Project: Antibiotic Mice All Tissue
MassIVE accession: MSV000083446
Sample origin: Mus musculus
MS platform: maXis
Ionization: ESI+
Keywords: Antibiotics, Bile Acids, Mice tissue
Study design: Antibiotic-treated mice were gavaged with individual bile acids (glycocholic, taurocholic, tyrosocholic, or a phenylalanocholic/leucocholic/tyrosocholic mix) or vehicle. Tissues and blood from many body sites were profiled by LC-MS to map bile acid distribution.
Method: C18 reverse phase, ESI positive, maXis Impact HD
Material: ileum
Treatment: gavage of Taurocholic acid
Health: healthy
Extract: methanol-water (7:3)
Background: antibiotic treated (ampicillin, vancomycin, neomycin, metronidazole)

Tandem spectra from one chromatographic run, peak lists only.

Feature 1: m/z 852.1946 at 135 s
peakList = {86.098: 4, 116.070: 5, 138.053: 5, 185.156: 7, 201.122: 4, 204.089: 11, 229.154: 40, 230.155: 8, 231.170: 100, 232.175: 18, 233.169: 4, 265.085: 4, 622.035: 27, 623.030: 5}

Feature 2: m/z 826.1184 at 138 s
peakList = {146.058: 2, 188.070: 48, 189.075: 4, 205.097: 23, 206.100: 3, 622.031: 100, 623.031: 13}

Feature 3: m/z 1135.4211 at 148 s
peakList = {204.086: 32, 205.094: 9, 274.093: 85, 292.105: 100, 293.103: 8, 366.139: 84, 367.143: 17, 368.144: 7, 454.161: 13, 455.156: 7, 657.240: 54, 658.234: 18, 659.257: 7, 690.237: 7}

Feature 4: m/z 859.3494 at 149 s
peakList = {145.050: 11, 163.059: 31, 173.094: 18, 204.085: 100, 274.090: 25, 274.134: 11, 292.102: 14, 325.110: 24, 366.138: 36, 501.255: 10, 528.188: 15, 690.239: 13, 704.346: 41, 705.365: 12}

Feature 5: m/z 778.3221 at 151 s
peakList = {127.038: 11, 145.049: 16, 163.059: 33, 168.063: 10, 173.090: 41, 204.086: 100, 205.091: 8, 274.135: 11, 366.142: 27, 501.267: 11, 528.190: 12, 532.266: 12, 704.347: 13, 775.394: 7}

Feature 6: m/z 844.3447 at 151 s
peakList = {138.060: 7, 163.061: 52, 164.064: 12, 173.092: 21, 186.075: 15, 204.088: 100, 205.092: 25, 274.138: 20, 366.140: 39, 458.159: 8, 528.150: 8, 532.268: 7, 704.369: 31, 705.360: 14}

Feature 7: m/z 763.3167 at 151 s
peakList = {126.052: 16, 138.056: 19, 145.047: 13, 163.060: 22, 168.067: 23, 173.090: 38, 204.086: 100, 205.095: 22, 366.138: 21, 431.222: 18, 532.257: 12, 704.357: 38, 760.415: 30, 761.442: 15}

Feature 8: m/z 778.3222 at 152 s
peakList = {163.062: 35, 168.066: 15, 173.094: 38, 186.078: 20, 204.086: 100, 205.084: 8, 366.137: 29, 367.146: 9, 501.265: 9, 528.189: 19, 533.248: 9, 704.346: 51, 705.342: 11, 705.377: 10}

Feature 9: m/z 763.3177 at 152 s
peakList = {145.050: 22, 163.060: 39, 168.065: 17, 173.092: 39, 204.086: 100, 274.137: 15, 295.103: 12, 366.142: 29, 501.265: 18, 532.273: 10, 704.341: 33, 705.354: 23, 760.421: 10, 761.421: 15}

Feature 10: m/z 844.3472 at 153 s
peakList = {126.057: 15, 163.057: 62, 168.066: 22, 173.090: 27, 186.075: 25, 204.086: 100, 274.148: 10, 295.105: 15, 325.113: 16, 366.140: 38, 454.222: 9, 528.195: 9, 704.351: 52, 705.349: 9}

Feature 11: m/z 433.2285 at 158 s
peakList = {86.097: 13, 102.049: 10, 116.072: 10, 126.057: 10, 129.066: 9, 129.103: 9, 154.051: 37, 171.079: 13, 176.073: 9, 188.070: 16, 189.086: 100, 211.105: 14, 217.081: 52, 217.158: 15}

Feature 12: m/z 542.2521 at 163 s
peakList = {136.074: 10, 178.083: 7, 223.107: 100, 224.109: 15, 235.145: 7, 251.103: 52, 252.107: 10, 263.136: 8, 272.129: 4, 300.161: 5, 311.134: 5, 345.165: 5, 362.200: 5, 433.243: 5}

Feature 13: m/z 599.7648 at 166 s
peakList = {136.076: 100, 137.078: 9, 175.068: 9, 188.070: 12, 203.066: 23, 205.102: 10, 213.084: 10, 235.143: 17, 263.143: 16, 338.127: 9, 348.118: 49, 349.118: 16, 366.127: 51, 465.196: 20}

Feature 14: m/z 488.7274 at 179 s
peakList = {120.080: 100, 177.103: 20, 183.110: 12, 187.108: 35, 191.115: 20, 205.095: 17, 215.138: 17, 229.115: 15, 229.152: 17, 243.134: 17, 255.144: 35, 276.135: 35, 343.208: 27, 458.240: 14}

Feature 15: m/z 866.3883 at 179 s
peakList = {138.057: 11, 186.073: 11, 187.109: 9, 204.085: 16, 240.097: 8, 245.187: 10, 258.108: 16, 262.139: 11, 301.146: 10, 329.149: 11, 330.160: 10, 409.210: 10, 458.186: 9, 866.387: 100}

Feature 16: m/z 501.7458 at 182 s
peakList = {86.098: 19, 129.103: 21, 175.120: 24, 185.130: 44, 200.105: 21, 201.082: 17, 217.081: 68, 229.123: 21, 244.088: 21, 245.076: 100, 246.078: 18, 255.109: 17, 258.143: 27, 259.144: 17}

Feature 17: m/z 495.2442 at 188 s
peakList = {102.056: 12, 110.075: 21, 116.074: 10, 120.082: 26, 129.100: 9, 175.118: 13, 182.078: 15, 187.105: 100, 189.114: 11, 194.081: 10, 212.067: 11, 213.121: 10, 215.105: 20, 283.168: 12}

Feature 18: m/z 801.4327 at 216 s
peakList = {203.101: 100, 243.133: 30, 286.173: 43, 314.170: 31, 344.176: 30, 357.213: 30, 397.206: 96, 415.216: 86, 468.240: 32, 486.253: 93, 528.302: 67, 581.333: 34, 599.339: 73, 600.339: 39}

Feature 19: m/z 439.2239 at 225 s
peakList = {110.072: 45, 143.117: 50, 171.112: 24, 199.106: 14, 215.138: 100, 216.141: 12, 227.101: 21, 249.101: 12, 267.107: 27, 354.170: 19, 356.142: 27, 357.178: 15, 396.150: 31, 424.143: 14}

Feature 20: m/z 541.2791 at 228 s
peakList = {110.073: 4, 129.103: 7, 136.076: 6, 187.144: 100, 188.144: 10, 215.136: 20, 216.137: 4, 228.135: 4, 251.151: 4, 258.146: 4, 275.170: 11, 366.123: 6, 388.255: 4, 480.171: 6}

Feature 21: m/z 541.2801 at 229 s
peakList = {101.072: 4, 129.102: 4, 136.076: 5, 143.120: 4, 187.144: 100, 188.148: 11, 209.104: 6, 215.137: 22, 216.139: 6, 228.134: 4, 258.144: 8, 275.171: 6, 278.114: 4, 480.171: 7}

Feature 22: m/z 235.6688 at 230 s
peakList = {84.082: 29, 86.096: 9, 93.046: 7, 110.071: 100, 111.057: 5, 129.101: 19, 130.086: 12, 136.088: 7, 147.109: 12, 166.058: 9, 175.119: 15, 178.132: 8, 181.105: 6, 223.149: 8}

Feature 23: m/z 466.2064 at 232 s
peakList = {110.072: 9, 120.082: 23, 129.101: 12, 130.085: 12, 136.075: 100, 137.078: 9, 147.113: 18, 202.084: 8, 249.123: 16, 258.142: 9, 265.115: 35, 277.118: 9, 293.111: 14, 363.186: 15}

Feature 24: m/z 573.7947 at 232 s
peakList = {86.098: 39, 129.101: 58, 146.061: 32, 147.113: 33, 199.179: 67, 201.121: 29, 227.172: 60, 229.119: 46, 231.096: 69, 258.145: 29, 275.172: 49, 328.219: 31, 330.167: 28, 348.174: 100}

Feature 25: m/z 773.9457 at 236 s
peakList = {126.023: 4, 337.253: 2, 355.264: 3, 462.266: 21, 463.270: 7, 480.276: 100, 481.280: 31, 482.278: 9, 498.286: 22, 499.290: 6, 516.298: 11, 517.301: 3}

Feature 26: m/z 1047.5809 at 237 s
peakList = {462.267: 27, 463.269: 9, 478.258: 20, 479.263: 8, 480.278: 100, 481.277: 39, 494.252: 10, 496.267: 22, 498.286: 32, 499.287: 11, 512.257: 9, 514.286: 17, 516.301: 11, 532.278: 13}

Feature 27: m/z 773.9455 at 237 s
peakList = {126.022: 4, 337.250: 3, 355.264: 2, 462.266: 19, 463.270: 6, 480.276: 100, 481.279: 27, 482.277: 9, 483.281: 2, 498.287: 19, 499.291: 6, 516.298: 9, 517.300: 2}

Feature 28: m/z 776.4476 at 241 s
peakList = {126.022: 4, 337.251: 3, 355.261: 2, 462.266: 21, 463.268: 7, 480.276: 100, 481.280: 28, 482.276: 10, 483.280: 2, 498.287: 24, 499.290: 8, 500.292: 2, 516.296: 8, 517.303: 3}

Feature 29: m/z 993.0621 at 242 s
peakList = {438.238: 100, 439.241: 39, 440.245: 9, 462.263: 4, 473.300: 3, 480.277: 29, 481.277: 8, 482.279: 6, 498.288: 11, 499.292: 3, 516.289: 6, 517.289: 3}

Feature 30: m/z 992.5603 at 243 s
peakList = {263.134: 10, 437.241: 10, 438.236: 100, 439.240: 35, 440.234: 15, 473.282: 7, 474.289: 11, 477.269: 77, 478.271: 12, 480.271: 43, 481.281: 17, 498.285: 28, 499.288: 7, 516.304: 11}

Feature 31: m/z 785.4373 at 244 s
peakList = {450.277: 6, 462.267: 28, 480.273: 100, 481.283: 40, 482.275: 20, 498.288: 26, 499.286: 13, 516.299: 16, 518.301: 8, 520.255: 7, 538.223: 8, 538.282: 59, 539.284: 20, 540.278: 9}

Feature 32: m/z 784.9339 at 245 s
peakList = {126.020: 8, 355.263: 5, 462.263: 19, 480.276: 100, 481.282: 28, 482.276: 7, 498.288: 31, 499.294: 9, 516.295: 12, 520.261: 6, 529.296: 5, 533.333: 10, 538.275: 54, 539.285: 17}

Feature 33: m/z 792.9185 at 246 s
peakList = {126.020: 9, 243.110: 5, 337.230: 5, 338.255: 10, 450.261: 5, 462.269: 14, 463.277: 10, 480.217: 6, 480.278: 100, 481.279: 31, 498.280: 15, 500.224: 6, 554.261: 6, 791.389: 6}

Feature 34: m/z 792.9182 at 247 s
peakList = {126.023: 9, 279.164: 10, 337.254: 9, 450.265: 8, 462.219: 7, 462.266: 28, 463.271: 16, 480.283: 100, 481.280: 30, 482.280: 7, 498.285: 12, 499.321: 6, 536.295: 7, 538.277: 13}

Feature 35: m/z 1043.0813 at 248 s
peakList = {480.274: 100, 481.283: 30, 482.279: 18, 498.286: 45, 500.287: 16, 516.300: 56, 532.291: 56, 533.308: 17, 538.284: 63, 539.281: 23, 540.276: 17, 1031.589: 62, 1032.589: 29, 1033.603: 30}

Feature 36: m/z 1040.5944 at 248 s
peakList = {480.274: 100, 481.281: 29, 483.278: 14, 498.283: 19, 499.300: 11, 516.299: 39, 517.317: 15, 532.295: 42, 533.293: 23, 538.276: 39, 539.281: 19, 1031.587: 86, 1032.594: 57, 1033.607: 16}

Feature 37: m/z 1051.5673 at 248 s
peakList = {478.257: 18, 480.278: 100, 481.275: 21, 498.287: 24, 514.288: 11, 515.284: 18, 516.295: 24, 532.292: 53, 533.299: 42, 534.276: 9, 538.292: 18, 539.283: 17, 1031.575: 13, 1033.573: 8}

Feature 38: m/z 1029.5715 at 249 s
peakList = {126.022: 3, 462.266: 21, 463.269: 6, 480.276: 100, 481.280: 25, 482.278: 6, 496.272: 5, 498.286: 25, 499.290: 6, 514.282: 2, 516.296: 8}

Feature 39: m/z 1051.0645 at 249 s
peakList = {462.257: 13, 480.278: 67, 481.284: 14, 482.279: 12, 498.291: 35, 514.284: 17, 516.289: 15, 532.297: 100, 533.293: 56, 534.277: 18, 538.273: 14, 1031.599: 16, 1032.598: 14, 1033.609: 15}

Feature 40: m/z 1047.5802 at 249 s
peakList = {126.025: 12, 460.250: 20, 462.267: 18, 478.265: 38, 480.273: 100, 481.279: 32, 482.281: 11, 496.273: 20, 498.287: 24, 514.284: 25, 532.289: 38, 533.296: 16, 538.282: 25, 539.281: 13}

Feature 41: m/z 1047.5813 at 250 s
peakList = {460.252: 17, 462.268: 25, 478.257: 42, 479.267: 14, 480.275: 100, 481.277: 39, 496.271: 48, 497.275: 19, 498.286: 26, 514.280: 42, 532.291: 93, 533.294: 28, 534.305: 12, 538.282: 22}

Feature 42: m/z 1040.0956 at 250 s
peakList = {480.275: 100, 481.272: 20, 496.267: 14, 497.266: 14, 498.281: 36, 499.290: 13, 514.275: 33, 516.296: 21, 532.289: 61, 533.304: 27, 538.282: 26, 1031.598: 49, 1032.596: 39, 1033.599: 20}

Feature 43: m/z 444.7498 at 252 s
peakList = {115.084: 14, 129.101: 8, 141.101: 9, 143.080: 12, 143.116: 12, 145.030: 19, 147.115: 12, 159.090: 30, 177.054: 100, 178.056: 14, 204.133: 30, 267.169: 17, 268.170: 9, 390.216: 21}

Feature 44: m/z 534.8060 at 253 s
peakList = {86.097: 36, 126.023: 17, 171.111: 51, 175.118: 38, 270.104: 34, 284.194: 35, 335.235: 18, 393.209: 100, 393.710: 40, 460.248: 33, 462.263: 24, 478.259: 38, 480.274: 35, 516.312: 25}

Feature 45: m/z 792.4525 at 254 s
peakList = {86.098: 5, 284.197: 44, 393.209: 18, 393.714: 11, 462.267: 12, 480.278: 22, 481.281: 7, 498.289: 7, 534.807: 100, 535.308: 58, 535.812: 16, 536.302: 7, 785.412: 26, 786.412: 11}

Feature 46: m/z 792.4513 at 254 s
peakList = {86.097: 10, 284.195: 57, 285.198: 13, 393.209: 22, 393.713: 10, 462.269: 16, 480.271: 31, 481.281: 10, 534.804: 100, 535.305: 59, 535.813: 21, 538.280: 13, 785.412: 27, 786.405: 11}

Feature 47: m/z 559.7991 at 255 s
peakList = {126.021: 40, 131.080: 71, 146.063: 62, 159.077: 93, 174.055: 57, 192.066: 41, 217.136: 61, 222.077: 51, 223.107: 100, 225.193: 75, 244.165: 54, 251.104: 65, 380.143: 65, 398.166: 56}

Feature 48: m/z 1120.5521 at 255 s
peakList = {352.096: 12, 398.162: 20, 480.282: 24, 496.268: 12, 602.411: 10, 628.327: 44, 629.335: 27, 741.407: 11, 862.470: 10, 863.441: 11, 890.391: 23, 989.461: 16, 990.449: 12, 1120.557: 100}

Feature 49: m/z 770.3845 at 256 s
peakList = {219.114: 26, 316.163: 14, 395.192: 16, 462.271: 26, 478.258: 40, 480.278: 100, 481.280: 31, 496.266: 60, 497.254: 15, 498.294: 21, 514.286: 19, 613.286: 20, 661.328: 57, 661.828: 47}

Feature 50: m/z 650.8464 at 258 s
peakList = {177.053: 40, 229.152: 19, 265.152: 100, 266.157: 18, 369.179: 16, 394.744: 40, 395.239: 26, 452.252: 18, 462.261: 17, 482.264: 27, 518.283: 16, 547.299: 17, 597.332: 21, 650.846: 17}

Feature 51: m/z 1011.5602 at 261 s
peakList = {337.250: 8, 460.252: 15, 462.265: 100, 463.267: 19, 464.279: 25, 478.261: 30, 479.262: 9, 480.276: 82, 481.278: 18, 496.272: 33, 498.286: 86, 499.284: 17, 514.281: 23, 516.298: 31}

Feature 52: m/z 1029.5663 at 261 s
peakList = {460.250: 6, 462.265: 100, 463.269: 25, 464.269: 7, 478.260: 13, 480.276: 99, 481.278: 27, 482.277: 7, 496.271: 15, 498.285: 90, 499.290: 25, 514.281: 17, 516.297: 49, 517.299: 12}

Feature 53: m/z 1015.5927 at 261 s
peakList = {337.249: 7, 462.266: 100, 463.270: 35, 464.274: 16, 478.261: 6, 480.276: 89, 481.279: 26, 482.283: 7, 496.268: 8, 498.286: 72, 499.289: 19, 500.289: 7, 516.297: 32, 517.303: 10}

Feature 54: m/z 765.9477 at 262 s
peakList = {337.251: 10, 338.250: 5, 462.266: 100, 463.269: 27, 464.278: 18, 480.276: 76, 481.278: 19, 482.277: 10, 498.287: 68, 499.289: 19, 500.294: 5, 516.297: 43, 517.301: 14, 518.302: 5}

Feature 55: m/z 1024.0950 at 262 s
peakList = {462.267: 34, 463.271: 8, 480.276: 51, 481.270: 9, 496.271: 17, 498.287: 96, 499.292: 27, 500.292: 10, 516.300: 100, 517.303: 34, 518.293: 12, 1015.590: 34, 1016.598: 26, 1017.593: 10}

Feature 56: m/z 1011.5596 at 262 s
peakList = {337.253: 13, 460.258: 3, 462.265: 100, 463.272: 20, 464.280: 6, 480.275: 77, 481.230: 3, 481.281: 18, 482.287: 4, 496.270: 6, 498.288: 59, 499.292: 16, 500.295: 4, 516.296: 25}

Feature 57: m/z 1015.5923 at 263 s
peakList = {337.254: 9, 462.264: 100, 463.266: 35, 464.265: 10, 465.275: 6, 480.275: 77, 481.278: 35, 482.280: 10, 498.287: 94, 499.289: 31, 500.301: 9, 516.299: 33, 517.303: 8, 1013.570: 6}

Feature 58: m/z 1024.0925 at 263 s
peakList = {462.267: 42, 463.266: 18, 464.275: 9, 480.278: 62, 481.275: 19, 498.289: 94, 499.297: 20, 500.292: 16, 516.296: 100, 517.303: 23, 518.296: 10, 1015.613: 20, 1016.596: 17, 1017.591: 8}

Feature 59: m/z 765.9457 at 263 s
peakList = {337.253: 12, 338.257: 4, 462.264: 100, 463.273: 35, 464.269: 10, 480.274: 59, 481.283: 16, 482.278: 8, 498.290: 47, 499.289: 15, 500.285: 4, 516.297: 18, 517.296: 6, 518.288: 4}

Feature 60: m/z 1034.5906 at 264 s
peakList = {337.252: 5, 462.265: 98, 463.269: 33, 464.268: 9, 480.276: 94, 481.280: 31, 482.278: 9, 498.286: 100, 499.290: 32, 500.289: 11, 516.297: 53, 517.301: 16, 1031.588: 39, 1032.591: 24}

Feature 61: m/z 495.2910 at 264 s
peakList = {126.023: 11, 159.115: 7, 199.148: 5, 208.064: 14, 209.132: 8, 213.162: 6, 227.140: 15, 227.177: 5, 319.241: 17, 337.253: 54, 338.255: 5, 462.265: 100, 463.273: 5, 480.274: 5}

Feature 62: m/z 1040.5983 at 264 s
peakList = {462.268: 24, 480.272: 36, 481.270: 16, 482.292: 12, 498.288: 66, 499.280: 20, 516.289: 38, 517.309: 19, 519.302: 11, 533.325: 17, 1031.586: 100, 1032.578: 43, 1033.586: 31, 1036.601: 20}

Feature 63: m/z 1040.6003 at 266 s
peakList = {215.136: 13, 462.265: 59, 480.277: 33, 498.291: 73, 499.289: 18, 500.290: 15, 516.300: 53, 517.296: 21, 533.322: 9, 538.284: 23, 1031.593: 100, 1032.591: 72, 1033.577: 25, 1035.595: 14}

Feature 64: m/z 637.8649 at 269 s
peakList = {136.074: 11, 171.147: 12, 199.142: 19, 199.180: 67, 200.181: 9, 213.155: 14, 227.173: 100, 228.175: 18, 312.223: 10, 326.242: 66, 327.241: 17, 425.303: 20, 462.260: 10, 489.303: 8}

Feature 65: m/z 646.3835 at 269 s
peakList = {187.113: 8, 199.181: 17, 215.139: 100, 216.143: 18, 227.173: 25, 229.151: 12, 286.150: 8, 286.176: 15, 287.176: 8, 337.248: 8, 462.261: 22, 463.268: 14, 481.284: 9, 498.223: 9}

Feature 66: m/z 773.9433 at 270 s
peakList = {337.251: 10, 338.255: 4, 462.265: 100, 463.268: 28, 464.266: 8, 480.276: 71, 481.279: 21, 482.275: 6, 498.286: 66, 499.289: 19, 500.289: 6, 516.296: 32, 517.298: 9, 518.302: 3}

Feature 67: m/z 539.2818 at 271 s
peakList = {104.052: 8, 129.104: 8, 148.003: 100, 248.172: 9, 337.247: 16, 338.259: 9, 395.251: 16, 396.267: 9, 413.264: 14, 462.269: 9, 484.243: 42, 485.239: 11, 502.254: 20, 520.271: 14}

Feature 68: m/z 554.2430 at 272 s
peakList = {86.095: 10, 101.071: 11, 120.081: 16, 126.024: 14, 136.076: 6, 175.119: 9, 185.091: 11, 212.097: 7, 213.089: 11, 227.177: 6, 337.231: 7, 338.249: 7, 536.231: 13, 554.243: 100}

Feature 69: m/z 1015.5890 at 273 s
peakList = {337.251: 17, 462.266: 100, 463.271: 35, 464.269: 13, 480.275: 85, 481.287: 19, 482.272: 15, 498.290: 62, 499.284: 22, 500.274: 10, 516.298: 24, 517.294: 10, 629.338: 13, 792.394: 14}

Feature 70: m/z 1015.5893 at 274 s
peakList = {337.247: 11, 462.264: 100, 463.262: 21, 464.269: 12, 480.276: 66, 481.278: 30, 498.217: 9, 498.281: 50, 499.287: 19, 516.297: 22, 517.288: 6, 518.297: 6, 538.276: 5, 1013.594: 6}

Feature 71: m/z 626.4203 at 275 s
peakList = {126.025: 5, 177.053: 5, 225.162: 5, 227.172: 5, 298.211: 5, 337.253: 8, 462.266: 6, 463.271: 5, 477.992: 10, 478.987: 7, 541.008: 12, 559.029: 7, 623.030: 100, 624.029: 29}

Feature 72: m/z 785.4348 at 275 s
peakList = {338.254: 8, 462.265: 96, 463.269: 26, 464.268: 8, 480.281: 49, 481.284: 15, 498.287: 34, 499.293: 9, 516.302: 29, 517.302: 11, 520.260: 9, 538.278: 100, 539.282: 25, 540.285: 12}

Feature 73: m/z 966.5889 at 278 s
peakList = {244.164: 64, 296.195: 16, 357.247: 38, 385.245: 16, 462.263: 35, 480.270: 42, 498.288: 53, 513.303: 43, 516.299: 32, 726.409: 56, 727.411: 20, 839.493: 49, 840.503: 22, 966.588: 100}

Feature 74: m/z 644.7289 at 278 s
peakList = {86.098: 33, 173.128: 24, 200.102: 18, 201.122: 25, 212.100: 58, 244.165: 100, 245.168: 16, 296.195: 27, 314.203: 17, 325.184: 21, 357.251: 20, 526.292: 18, 546.841: 20, 640.436: 28}

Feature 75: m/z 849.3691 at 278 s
peakList = {147.043: 22, 177.053: 100, 248.124: 11, 323.090: 36, 411.189: 31, 439.185: 72, 440.188: 19, 462.269: 22, 463.272: 13, 557.219: 18, 585.224: 49, 586.225: 19, 615.232: 28, 616.234: 13}

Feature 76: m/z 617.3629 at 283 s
peakList = {147.045: 18, 177.057: 12, 204.100: 23, 207.110: 20, 235.107: 23, 275.174: 23, 292.200: 10, 334.174: 10, 438.236: 10, 450.237: 35, 451.240: 22, 468.249: 100, 469.252: 64, 470.254: 12}

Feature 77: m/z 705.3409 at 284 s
peakList = {86.097: 6, 126.021: 10, 162.054: 30, 165.092: 5, 183.149: 4, 190.048: 28, 208.060: 100, 209.059: 12, 215.143: 5, 355.256: 4, 450.267: 5, 462.264: 17, 480.278: 13, 481.282: 4}

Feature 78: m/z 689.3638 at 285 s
peakList = {120.079: 16, 132.103: 12, 159.113: 63, 160.116: 11, 187.107: 100, 188.112: 17, 213.165: 12, 217.134: 13, 229.154: 14, 245.128: 25, 263.137: 15, 316.151: 43, 462.260: 18, 632.369: 38}

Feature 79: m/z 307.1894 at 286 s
peakList = {95.085: 9, 105.068: 7, 120.085: 3, 123.081: 19, 123.121: 3, 130.068: 3, 135.084: 4, 151.076: 100, 152.082: 5, 163.073: 4, 176.072: 3, 177.006: 3, 191.106: 12, 275.173: 3}

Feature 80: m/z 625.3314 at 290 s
peakList = {289.940: 2, 393.970: 4, 415.976: 2, 455.989: 3, 475.988: 4, 477.993: 7, 540.006: 16, 541.004: 7, 558.013: 4, 621.859: 2, 621.914: 3, 622.028: 100, 623.031: 37, 625.326: 8}

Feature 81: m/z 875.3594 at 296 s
peakList = {175.149: 5, 177.055: 43, 211.133: 5, 291.135: 24, 292.145: 9, 418.156: 6, 464.280: 100, 465.286: 17, 466.284: 9, 482.291: 10, 522.285: 6, 565.203: 5, 681.300: 7, 857.340: 6}

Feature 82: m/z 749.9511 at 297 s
peakList = {201.162: 2, 462.275: 3, 464.191: 2, 464.283: 100, 465.285: 27, 466.283: 12, 467.269: 2, 482.290: 30, 483.293: 8, 500.303: 6}

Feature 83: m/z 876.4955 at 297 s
peakList = {177.054: 100, 178.053: 11, 265.153: 46, 291.132: 83, 292.139: 17, 325.108: 30, 351.087: 17, 439.185: 25, 464.287: 97, 465.285: 45, 482.299: 14, 589.259: 12, 615.234: 16, 703.349: 12}

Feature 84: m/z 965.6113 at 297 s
peakList = {337.249: 11, 412.286: 80, 413.286: 20, 430.295: 100, 431.298: 19, 448.312: 33, 449.320: 13, 464.284: 41, 465.289: 15, 466.323: 70, 467.325: 13, 482.295: 16, 483.291: 9, 522.289: 7}

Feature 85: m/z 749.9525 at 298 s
peakList = {201.163: 2, 339.264: 2, 462.262: 2, 464.281: 100, 465.285: 36, 466.284: 10, 467.290: 2, 482.287: 25, 483.291: 12, 484.289: 2, 500.303: 4}

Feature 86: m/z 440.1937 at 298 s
peakList = {115.086: 5, 145.030: 38, 146.034: 6, 177.054: 100, 178.058: 13, 265.151: 4, 291.122: 3, 293.084: 4, 297.119: 4, 307.097: 4, 325.105: 20, 326.111: 3, 351.088: 6, 352.090: 3}

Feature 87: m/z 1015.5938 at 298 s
peakList = {462.264: 33, 463.270: 13, 464.284: 100, 465.282: 34, 466.282: 11, 480.277: 35, 481.275: 9, 482.289: 55, 483.294: 10, 498.288: 17, 501.303: 11, 516.306: 13, 522.281: 13, 999.587: 10}

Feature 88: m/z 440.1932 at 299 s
peakList = {117.034: 3, 145.028: 30, 146.032: 2, 149.059: 6, 177.053: 100, 178.057: 14, 265.151: 2, 308.063: 4, 325.045: 2, 325.105: 6, 351.086: 8, 422.158: 3}

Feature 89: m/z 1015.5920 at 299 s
peakList = {462.263: 29, 464.283: 100, 465.279: 28, 480.270: 26, 481.280: 9, 482.295: 41, 483.300: 11, 484.304: 11, 498.286: 21, 499.286: 11, 500.299: 20, 501.304: 11, 516.289: 10, 522.288: 13}

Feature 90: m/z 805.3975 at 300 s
peakList = {120.081: 27, 177.053: 8, 187.106: 21, 215.102: 24, 317.150: 11, 362.169: 100, 363.171: 16, 425.214: 10, 426.203: 9, 464.283: 28, 465.282: 9, 475.263: 22, 476.251: 8, 554.242: 7}

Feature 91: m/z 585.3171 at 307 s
peakList = {86.094: 8, 102.056: 11, 110.071: 8, 120.082: 12, 130.091: 7, 148.003: 8, 212.130: 8, 215.181: 7, 220.097: 100, 230.097: 8, 253.191: 8, 316.218: 9, 361.172: 11, 558.014: 9}
